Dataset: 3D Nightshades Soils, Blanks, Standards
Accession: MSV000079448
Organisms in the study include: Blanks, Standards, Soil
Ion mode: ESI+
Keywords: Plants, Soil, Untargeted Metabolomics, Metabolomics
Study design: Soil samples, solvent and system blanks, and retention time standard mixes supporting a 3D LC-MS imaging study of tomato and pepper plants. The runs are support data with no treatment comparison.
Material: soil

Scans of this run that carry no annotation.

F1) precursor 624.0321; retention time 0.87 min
287.947	3
291.934	2
331.951	3
393.972	5
413.976	4
415.971	2
455.983	4
475.990	4
477.986	5
540.005	17
541.011	2
558.017	7
622.029	100
624.032	3

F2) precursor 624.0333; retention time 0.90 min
329.959	2
393.969	3
413.977	3
415.970	2
455.989	5
457.982	2
475.992	4
477.989	6
540.007	16
541.005	3
558.015	6
622.029	100
624.030	3

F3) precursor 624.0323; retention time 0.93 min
289.944	2
331.952	3
351.960	3
373.963	2
393.972	3
413.974	2
415.971	3
455.987	4
475.993	4
477.990	8
540.006	11
541.009	4
558.015	6
622.029	100
624.035	4

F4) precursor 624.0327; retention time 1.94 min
267.940	2
274.931	3
331.954	4
351.957	3
393.970	5
413.976	5
415.972	3
455.986	4
475.990	3
477.991	8
540.004	18
541.006	2
558.017	5
622.029	100
624.035	4

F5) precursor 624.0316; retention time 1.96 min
289.943	3
331.954	3
393.970	4
413.975	2
415.973	4
475.993	3
477.989	8
540.004	15
558.015	5
622.028	100
624.032	3

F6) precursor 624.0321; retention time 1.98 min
309.952	2
331.954	4
393.970	8
395.966	2
413.979	4
415.972	2
455.985	3
475.993	5
477.988	5
478.989	2
540.005	13
541.008	3
558.017	5
559.021	2
622.028	100

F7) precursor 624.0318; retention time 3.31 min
289.941	2
290.926	2
331.953	2
333.949	2
393.971	3
395.968	2
413.974	4
415.973	4
455.987	3
475.993	4
477.989	9
540.004	15
558.015	8
622.028	100
624.033	6

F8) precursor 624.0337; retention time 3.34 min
331.954	2
351.958	2
393.970	2
415.971	2
455.985	2
475.995	4
477.989	8
540.005	14
558.015	5
622.028	100
624.034	4

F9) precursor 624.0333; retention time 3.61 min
268.984	2
269.937	2
331.952	5
349.962	2
393.971	5
413.979	3
455.987	4
457.982	2
475.991	6
477.988	6
540.005	13
541.004	3
558.017	5
622.029	100
624.029	2

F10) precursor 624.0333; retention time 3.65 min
287.945	2
351.959	3
353.953	2
393.967	6
413.976	3
455.986	4
475.992	5
477.989	9
540.005	15
541.011	3
558.019	5
622.028	100
624.037	2

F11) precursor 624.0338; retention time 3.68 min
186.968	2
289.946	2
291.941	3
311.946	2
331.951	2
333.952	2
393.966	6
413.975	3
415.969	3
455.986	4
475.989	5
477.988	7
540.005	14
541.008	3
558.015	5
622.028	100
624.034	3

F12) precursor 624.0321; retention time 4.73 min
331.955	5
333.952	2
351.962	2
393.973	5
455.987	4
475.992	5
477.990	9
540.004	18
541.007	3
558.012	3
621.414	2
622.029	100
624.034	3

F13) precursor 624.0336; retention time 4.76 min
331.954	4
413.981	3
415.972	2
455.983	5
457.981	2
475.991	5
477.990	4
540.006	15
541.007	3
558.016	4
622.029	100
624.030	2

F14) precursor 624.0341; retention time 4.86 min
267.942	2
269.933	3
291.935	3
331.954	3
351.962	3
393.969	3
395.961	2
413.975	5
415.974	3
455.992	5
475.995	5
477.987	9
540.005	16
558.014	7
622.028	100
624.035	5

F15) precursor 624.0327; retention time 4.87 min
289.937	2
329.960	2
331.953	4
393.968	4
413.978	2
415.974	4
455.986	3
475.994	5
477.988	6
540.005	23
541.004	3
558.015	6
602.024	2
622.029	100
624.030	6

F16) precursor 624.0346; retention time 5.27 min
269.938	2
331.955	3
393.969	2
415.972	4
455.985	5
457.979	3
475.992	3
477.987	6
540.006	15
541.009	3
558.016	4
622.029	100
624.034	2

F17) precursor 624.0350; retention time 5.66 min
287.949	2
289.946	4
331.951	4
351.954	3
391.968	2
393.967	4
395.970	3
413.977	4
415.974	3
455.984	4
475.990	5
477.990	6
540.006	13
541.017	4
558.011	4
622.028	100
624.032	4

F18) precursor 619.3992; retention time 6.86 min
147.044	29
165.059	22
189.164	20
203.183	15
269.938	22
437.342	25
455.988	42
475.995	23
477.988	55
540.006	100
558.014	56

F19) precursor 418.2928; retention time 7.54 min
306.166	10
307.166	5
418.292	100

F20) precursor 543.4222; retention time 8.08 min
156.065	5
183.064	8
258.132	6
370.263	13
482.378	7
543.422	100

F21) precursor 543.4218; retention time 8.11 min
156.067	5
167.071	4
183.064	9
185.082	16
370.256	11
482.377	5
543.423	100

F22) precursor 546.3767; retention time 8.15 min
137.061	9
165.053	8
183.065	15
185.081	6
186.080	6
209.080	6
243.086	5
377.189	7
432.236	11
434.247	19
435.251	7
489.318	6
490.311	7
543.422	30
544.363	9
544.426	17
546.376	100

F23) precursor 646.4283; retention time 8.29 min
124.082	5
188.143	7
205.088	4
207.136	11
216.101	4
223.096	11
234.150	21
241.104	4
260.127	4
262.144	15
263.144	10
278.142	5
280.151	28
362.158	6
391.213	6
414.259	4
474.281	16
475.283	5
534.301	11
535.300	7
584.381	7
586.405	19
587.410	9
588.412	7
644.412	12
646.427	100

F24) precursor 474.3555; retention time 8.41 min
153.053	2
183.063	2
362.228	14
363.235	6
471.361	2
474.354	100

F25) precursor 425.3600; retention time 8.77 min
423.331	4
425.360	100

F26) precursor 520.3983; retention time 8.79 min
121.103	3
145.100	3
149.096	11
150.101	3
163.111	5
181.125	7
190.123	12
191.106	17
192.105	4
209.117	12
232.133	17
237.114	3
250.144	100
251.148	30
278.139	34
279.144	4
296.149	25
297.153	6
362.265	4
408.272	18
409.282	4
520.399	90

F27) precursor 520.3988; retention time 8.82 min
149.096	6
163.115	6
173.100	4
176.110	2
190.122	10
191.106	21
192.114	5
208.133	3
209.118	9
219.097	4
232.134	15
233.135	2
237.113	4
250.144	100
251.147	21
278.140	14
279.142	9
296.151	15
408.276	12
409.279	4
520.398	47

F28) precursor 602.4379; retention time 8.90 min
376.172	2
378.188	8
488.297	6
489.294	4
490.312	23
491.317	10
600.420	22
602.438	100

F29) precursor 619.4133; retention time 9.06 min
289.943	15
331.956	16
352.948	22
373.966	18
393.969	35
415.968	36
455.989	27
475.996	30
477.988	47
540.007	100
558.014	39
617.456	15
